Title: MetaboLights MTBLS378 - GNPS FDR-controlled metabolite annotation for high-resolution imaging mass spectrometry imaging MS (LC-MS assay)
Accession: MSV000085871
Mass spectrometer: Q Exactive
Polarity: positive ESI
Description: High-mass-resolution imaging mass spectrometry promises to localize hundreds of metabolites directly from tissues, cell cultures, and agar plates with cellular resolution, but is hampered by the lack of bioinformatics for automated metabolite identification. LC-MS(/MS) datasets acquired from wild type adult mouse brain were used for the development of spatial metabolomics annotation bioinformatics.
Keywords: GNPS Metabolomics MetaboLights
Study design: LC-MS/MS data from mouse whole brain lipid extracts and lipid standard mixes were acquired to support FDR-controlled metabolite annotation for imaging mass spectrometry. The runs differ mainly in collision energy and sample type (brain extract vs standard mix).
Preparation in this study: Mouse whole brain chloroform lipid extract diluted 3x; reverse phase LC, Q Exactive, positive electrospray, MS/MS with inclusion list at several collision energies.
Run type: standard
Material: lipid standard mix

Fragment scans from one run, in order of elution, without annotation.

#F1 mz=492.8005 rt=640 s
strong (>30%): 492.8000
medium (5-30%): 184.0737
weak (<5%): 462.7977

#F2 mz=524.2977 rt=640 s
strong (>30%): 508.2938 106.0504 184.0735 341.2954
medium (5-30%): 509.4001 339.2878 421.2605 107.0534 340.2920 108.0546 516.8389
weak (<5%): 359.0437

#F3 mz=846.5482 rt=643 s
strong (>30%): 846.5491 828.5391
medium (5-30%): 184.0735 812.5450 810.5279
weak (<5%): 728.4488 746.4604

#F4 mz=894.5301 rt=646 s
strong (>30%): 894.5376
medium (5-30%): 184.0735 876.5555
weak (<5%): 860.5549 858.5438 794.4587 722.4213 738.4222

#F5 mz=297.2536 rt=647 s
strong (>30%): 168.1022 150.0916
medium (5-30%): 71.0864 57.0709
weak (<5%): 280.2275 297.2534

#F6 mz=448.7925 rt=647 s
strong (>30%): 448.7922 184.0735
weak (<5%): 69.0456

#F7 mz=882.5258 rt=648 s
strong (>30%): 882.5201 864.5164
medium (5-30%): 184.0736 848.5218
weak (<5%): 828.5380 846.5178 810.5286

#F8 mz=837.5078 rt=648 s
strong (>30%): 837.5116 184.0737
medium (5-30%): 828.5051 827.9912 104.1075
weak (<5%): 723.0126 820.5035 250.2360

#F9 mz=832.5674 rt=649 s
strong (>30%): 814.5425 184.0736
medium (5-30%): 798.5302 796.5358

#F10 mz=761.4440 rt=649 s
strong (>30%): 761.4545 184.0735
medium (5-30%): 743.4305
weak (<5%): 751.9608 752.4408 673.4272 723.7571 157.8916 185.0778 511.1261 332.2912 522.2798

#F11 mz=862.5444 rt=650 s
strong (>30%): 862.5447 184.0735
medium (5-30%): 844.5342 828.5392
weak (<5%): 744.4445 826.5233 810.5284 762.4560 688.4191 104.1075

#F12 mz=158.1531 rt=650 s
strong (>30%): 158.1541
medium (5-30%): 102.0918 71.0811
weak (<5%): 71.0775 57.0708 140.9527 103.0163

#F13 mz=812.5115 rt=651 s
strong (>30%): 184.0736 794.5338
medium (5-30%): 70.9729 70.9685 803.4777 712.4512
weak (<5%): 744.4453 104.1078 185.0767

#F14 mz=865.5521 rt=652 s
strong (>30%): 865.5518
medium (5-30%): 184.0735 847.5438 831.5500 185.0771
weak (<5%): 829.5336 186.0781 747.4550 104.1082 765.4578

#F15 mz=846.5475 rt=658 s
strong (>30%): 830.5453 184.0735
medium (5-30%): 814.5480 812.5370 730.4553 185.0779

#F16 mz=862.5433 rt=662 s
strong (>30%): 862.5445 184.0734
medium (5-30%): 844.5340 828.5389
weak (<5%): 688.4187 826.5223 744.4453 104.1075 762.4570 810.5289

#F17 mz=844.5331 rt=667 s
strong (>30%): 844.5345
medium (5-30%): 826.5236 184.0734 810.5284
weak (<5%): 744.4453 808.5137 688.4191 104.1075

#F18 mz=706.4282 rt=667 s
strong (>30%): 706.4297 184.0735 688.4191
medium (5-30%): 672.4243
weak (<5%): 670.4104 71.0210 566.3062 606.3432

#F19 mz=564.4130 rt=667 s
strong (>30%): 564.4144 184.0735
medium (5-30%): 491.3244

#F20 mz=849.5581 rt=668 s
strong (>30%): 849.5609 831.5494
medium (5-30%): 184.0736 815.5542
weak (<5%): 185.0770 813.5377 691.4287 186.0788 731.4615 709.4441

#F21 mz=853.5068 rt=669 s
strong (>30%): 184.0736 844.5229
medium (5-30%): 844.0242 835.5278 845.0272 185.0766 104.1078 723.7691
weak (<5%): 707.4301 826.5234 496.3412

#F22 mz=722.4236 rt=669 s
strong (>30%): 722.4246
medium (5-30%): 184.0735 704.4142 688.4200
weak (<5%): 566.3090 622.3344 686.4046 104.1074 687.4091 604.3261 673.4317

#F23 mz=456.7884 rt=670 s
strong (>30%): 456.7893 184.0736
weak (<5%): 421.2694 69.0456

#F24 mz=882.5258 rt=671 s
strong (>30%): 882.5226 864.5167
medium (5-30%): 184.0737 848.5179
weak (<5%): 71.0199 846.5288 828.5391 688.4219 724.3962 810.5192 742.4026

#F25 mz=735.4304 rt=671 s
strong (>30%): 184.0736
medium (5-30%): 717.4456 723.9185 726.4218 726.9302 429.8122 595.2482 420.3225
weak (<5%): 426.9838 301.7784

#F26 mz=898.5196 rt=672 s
strong (>30%): 898.5227 880.5117
medium (5-30%): 184.0736 864.5167
weak (<5%): 70.9614 862.5053 758.3987 844.5337 670.3091

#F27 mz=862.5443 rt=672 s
strong (>30%): 862.5450 184.0735
medium (5-30%): 844.5345 828.5394
weak (<5%): 826.5222 688.4181 744.4465 706.4305 762.4597 104.1075

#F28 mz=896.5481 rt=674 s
strong (>30%): 896.5477 184.0735
medium (5-30%): 878.5394 862.5428
weak (<5%): 688.4178 860.5192 887.5411 778.4516 744.4454 887.0474

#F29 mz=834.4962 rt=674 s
strong (>30%): 184.0735
medium (5-30%): 816.5452 825.4911 72.0050
weak (<5%): 72.0009 825.0044 688.4132 723.6395

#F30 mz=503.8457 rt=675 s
strong (>30%): 503.8472
medium (5-30%): 184.0735 426.2953 406.3712
weak (<5%): 313.1649 314.1682 117.8868 235.9755 69.0463

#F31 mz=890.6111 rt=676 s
strong (>30%): 872.6100 184.0739
medium (5-30%): 881.5255 844.5385

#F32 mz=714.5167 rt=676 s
strong (>30%): 184.0737 351.2540
medium (5-30%): 227.1282 277.2169 505.3524 229.1447 545.3837 627.4641 561.3734 645.4744 293.2114 367.2487 705.4166 267.1608 139.1124 439.2677 285.1696
weak (<5%): 185.0765

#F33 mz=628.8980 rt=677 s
strong (>30%): 184.0736 628.8977 619.8978
medium (5-30%): 241.1542 612.3958 129.9002 611.9048 622.7023 619.3929
weak (<5%): 411.2507 620.3965 129.0944

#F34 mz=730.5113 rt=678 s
strong (>30%): 184.0734 227.1278 277.2165 351.2531
medium (5-30%): 712.4507 229.1438 505.3534 367.2457 293.2111 139.1124 383.2451 193.1228 521.3488 570.5394 211.1340 722.9148 189.1131 125.0959

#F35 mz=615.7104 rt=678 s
strong (>30%): 184.0734
medium (5-30%): 606.4012 606.8910 338.2566 383.2517 339.2603
weak (<5%): 456.3603 542.7830 604.0391 368.8642 104.1072

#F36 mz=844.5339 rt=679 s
strong (>30%): 844.5343
medium (5-30%): 826.5235 184.0734 810.5285
weak (<5%): 808.5135 688.4174 704.4122

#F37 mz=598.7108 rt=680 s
strong (>30%): 184.0737 598.7111
medium (5-30%): 589.8807 589.3976 581.8853 481.4961
weak (<5%): 69.0457 270.0239 420.3879

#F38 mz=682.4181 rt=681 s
strong (>30%): 184.0738 70.9618 682.4122
medium (5-30%): 70.9662 361.8127 602.6345 614.3295 311.1648
weak (<5%): 59.9595 60.9367

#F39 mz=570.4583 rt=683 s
strong (>30%): 570.4579
medium (5-30%): 184.0735 371.2291 553.4341

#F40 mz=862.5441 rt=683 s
strong (>30%): 862.5441 184.0734
medium (5-30%): 844.5339 828.5390
weak (<5%): 826.5230 688.4189 744.4438 762.4540 722.4219 104.1075 718.4313 853.5358 672.4247 706.4295 702.4366

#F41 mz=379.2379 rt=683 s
strong (>30%): 250.0865
medium (5-30%): 95.0586 164.8739
weak (<5%): 104.8745

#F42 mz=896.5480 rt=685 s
strong (>30%): 896.5471 184.0736
medium (5-30%): 878.5389 862.5438
weak (<5%): 688.4179 860.5321 887.5347 887.0359 104.1078 185.0778

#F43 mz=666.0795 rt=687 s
strong (>30%): 184.0734
medium (5-30%): 361.2128 69.0456 218.8696 589.4219 185.0763

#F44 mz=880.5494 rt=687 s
strong (>30%): 880.5511
medium (5-30%): 184.0735 862.5425 846.5467
weak (<5%): 185.0773 844.5348 871.5369 780.4554 688.4210 871.0442 104.1072 724.4311 762.4576

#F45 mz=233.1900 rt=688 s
strong (>30%): 233.1904
medium (5-30%): 71.0625 57.0709 71.0584
weak (<5%): 171.1386 189.0888 148.8575

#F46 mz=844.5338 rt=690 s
strong (>30%): 844.5342
medium (5-30%): 826.5236 184.0735 810.5283
weak (<5%): 808.5137 704.4129

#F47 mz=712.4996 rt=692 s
strong (>30%): 184.0737 71.0294
medium (5-30%): 229.1442 351.2545 227.1286 505.3537 545.3829 705.4182 645.4658 627.4641 367.2479 277.2173 269.1756 71.0331 439.2702 561.3723 293.2118 521.3443

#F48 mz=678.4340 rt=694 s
strong (>30%): 678.4374 184.0733
medium (5-30%): 660.4220 70.9794 644.4242 70.9839

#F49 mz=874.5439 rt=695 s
strong (>30%): 874.5429 828.5391
medium (5-30%): 184.0737 856.5340 840.5409 810.5280
weak (<5%): 865.5330 728.4547 838.5146 794.5303

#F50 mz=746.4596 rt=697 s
strong (>30%): 746.4608 184.0735
medium (5-30%): 728.4515
weak (<5%): 712.4560 371.7135

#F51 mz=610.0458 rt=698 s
strong (>30%): 184.0738
medium (5-30%): 496.3395 603.6990 362.2192 281.0735 102.8858 340.2479

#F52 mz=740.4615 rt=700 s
strong (>30%): 184.0736
medium (5-30%): 722.4159 731.4501 351.2533 643.4517 622.3369
weak (<5%): 250.2665 463.7524 564.3712

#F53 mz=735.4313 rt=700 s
strong (>30%): 184.0737 735.4410
medium (5-30%): 723.6367 717.4439 235.0512 576.1207
weak (<5%): 372.7821 329.2496 253.7661

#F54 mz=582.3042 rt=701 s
strong (>30%): 582.3031
medium (5-30%): 184.0733
weak (<5%): 522.4011 239.1396 50.0487

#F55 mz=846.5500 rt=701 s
strong (>30%): 846.5497 184.0736
medium (5-30%): 828.5391 812.5441 810.5290 794.5340
weak (<5%): 728.4505 690.4356

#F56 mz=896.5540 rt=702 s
strong (>30%): 896.5483 184.0735
medium (5-30%): 878.5404 862.5458
weak (<5%): 688.4181 860.5311 887.5340 887.0337 185.0776 706.4294

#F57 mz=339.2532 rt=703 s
strong (>30%): 171.0652 227.1281
medium (5-30%): 153.0546 282.0471 249.7334 262.9728 87.8916

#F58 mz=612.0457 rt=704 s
strong (>30%): 184.0736
medium (5-30%): 602.8922 603.3874 471.4006
weak (<5%): 130.0684 93.8708

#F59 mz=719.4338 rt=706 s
strong (>30%): 184.0733 604.5355 70.9917
medium (5-30%): 70.9883
weak (<5%): 405.0931 715.2314 454.5263 623.4713 337.1541 102.0081

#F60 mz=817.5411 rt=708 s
strong (>30%): 184.0735 817.5372 799.5467
medium (5-30%): 781.5414 72.0085 808.9890
weak (<5%): 808.4731 808.0026

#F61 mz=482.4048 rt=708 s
strong (>30%): 482.4052 465.3792 283.1754
weak (<5%): 184.0744

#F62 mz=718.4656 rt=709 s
strong (>30%): 184.0736 604.5401
medium (5-30%): 104.1077 185.0771 250.8949
weak (<5%): 710.4213 474.4143

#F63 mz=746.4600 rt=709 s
strong (>30%): 746.4658 184.0735 728.4500
medium (5-30%): 70.9709 712.4584
weak (<5%): 710.4319 723.5942

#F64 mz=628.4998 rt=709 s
strong (>30%): 628.5003
medium (5-30%): 184.0732 415.2567
weak (<5%): 611.4717 611.9001 619.8878 370.2395 64.9021 126.1640 71.0202

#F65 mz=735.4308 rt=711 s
strong (>30%): 184.0737 735.4330
medium (5-30%): 723.8259 310.0248 136.1432 357.0313

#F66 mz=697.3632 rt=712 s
strong (>30%): 184.0734 637.3096
medium (5-30%): 688.4171 644.4564 203.9313 60.0817 613.7930 581.6536 231.2171 540.2485 469.5493
weak (<5%): 127.0836

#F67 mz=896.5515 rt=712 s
strong (>30%): 896.5513 184.0736
medium (5-30%): 878.5411 862.5433
weak (<5%): 71.0435 887.5381 887.0444 688.4205 185.0772 104.1079 860.5258 796.4749

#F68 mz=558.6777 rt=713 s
strong (>30%): 184.0734 558.6776
medium (5-30%): 552.6714 541.8361
weak (<5%): 549.8289

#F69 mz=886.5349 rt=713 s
strong (>30%): 184.0736
medium (5-30%): 870.5539 879.5403 879.0464 828.5355 70.9687 185.0777 70.9643 104.1079 880.0317 862.5482 863.5435

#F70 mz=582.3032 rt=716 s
strong (>30%): 582.3083
medium (5-30%): 184.0734
weak (<5%): 526.1799 415.7179 250.8984 359.7281 367.2165 50.9113

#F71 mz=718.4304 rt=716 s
strong (>30%): 603.5351 184.0735
medium (5-30%): 701.5176

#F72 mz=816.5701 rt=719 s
strong (>30%): 798.5524 780.5443 184.0735
medium (5-30%): 782.5359 807.4970

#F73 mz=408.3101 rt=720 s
strong (>30%): 222.1125 278.1754 240.1221
medium (5-30%): 296.1884

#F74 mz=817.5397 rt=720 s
strong (>30%): 184.0735 799.5516
medium (5-30%): 781.5463 70.9550 185.0774 783.5339
weak (<5%): 70.9592
